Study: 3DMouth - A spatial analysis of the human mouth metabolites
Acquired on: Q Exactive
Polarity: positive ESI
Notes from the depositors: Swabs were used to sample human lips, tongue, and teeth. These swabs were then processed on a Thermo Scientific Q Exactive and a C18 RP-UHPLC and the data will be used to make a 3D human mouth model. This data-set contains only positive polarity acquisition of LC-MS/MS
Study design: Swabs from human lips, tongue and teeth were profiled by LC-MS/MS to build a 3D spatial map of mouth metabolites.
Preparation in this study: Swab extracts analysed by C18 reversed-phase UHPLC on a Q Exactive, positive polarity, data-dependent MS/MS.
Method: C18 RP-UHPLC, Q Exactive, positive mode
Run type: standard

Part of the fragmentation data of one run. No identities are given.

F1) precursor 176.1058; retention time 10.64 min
# mass/charge,abundance
82.0531,292
83.0609,40
93.0452,74
94.0530,139
95.0608,199
96.0690,26
97.0765,29
107.0607,25
108.0565,27
108.0685,83
109.0399,25
109.0768,33
110.0716,48
120.0557,61
122.0714,44
134.0713,523
135.0791,1000
136.0740,59
136.0857,120
137.0820,54
137.0944,25
148.0867,29
149.0821,40
150.1026,26
153.0895,60
160.0867,25
161.0819,86
176.1057,560

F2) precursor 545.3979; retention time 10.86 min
# mass/charge,abundance
90.9782,35
200.2115,35
200.2372,1000
201.2406,165
270.3152,221
271.3201,43

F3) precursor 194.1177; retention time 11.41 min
# mass/charge,abundance
82.9348,128
83.9313,68
85.9471,52
89.0613,145
102.9487,64
109.9605,59
113.9655,357
118.9453,50
118.9563,93
119.9528,99
125.9660,88
126.9739,109
131.9530,122
131.9763,212
135.0461,533
141.9725,305
142.9803,285
144.9846,89
147.9593,70
149.9638,291
156.9599,68
167.9722,94
170.9167,56
170.9758,648
172.9803,194
188.9279,289
190.9910,64
194.1209,1000

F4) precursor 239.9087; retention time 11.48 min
# mass/charge,abundance
90.9488,79
111.0454,107
113.9638,333
131.9762,210
145.0236,186
155.0723,266
155.9768,243
156.9961,143
175.0077,199
179.0018,171
180.0448,62
189.0503,107
194.9454,199
198.0236,69
201.8862,67
205.9024,72
208.8865,1000
209.8857,70
212.9563,69
213.8914,61
217.9621,191
218.8708,63
218.9983,82
226.8977,268
231.9028,527
232.9024,99
236.8822,448
237.8817,85

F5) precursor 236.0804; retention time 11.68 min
# mass/charge,abundance
84.9610,48
111.0451,20
155.0723,91
163.0283,66
169.9329,166
173.0825,36
183.9148,200
185.9306,71
193.0995,31
201.9225,233
203.9383,193
213.8934,40
213.9225,1000
214.0891,40
214.9231,73
219.9335,98
231.9331,165
236.0802,164

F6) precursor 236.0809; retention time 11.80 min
# mass/charge,abundance
84.9610,45
155.0702,135
163.0301,54
169.9328,155
173.0833,51
177.0570,21
183.9121,262
185.9302,61
201.9228,273
203.9385,211
213.9225,1000
214.0886,34
214.9265,82
219.9327,110
231.9327,144
236.0802,142

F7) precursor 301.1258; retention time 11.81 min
# mass/charge,abundance
84.9609,34
108.9009,29
116.0170,28
123.9622,30
155.0715,43
187.1232,33
206.8898,28
213.9091,48
224.8991,35
251.8885,145
254.8931,30
256.8868,37
267.9007,29
277.8678,56
301.1251,1000

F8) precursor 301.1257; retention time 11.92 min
# mass/charge,abundance
116.0306,28
220.0233,27
224.9001,34
232.0093,27
251.8891,94
256.8549,28
277.8665,42
301.1252,1000
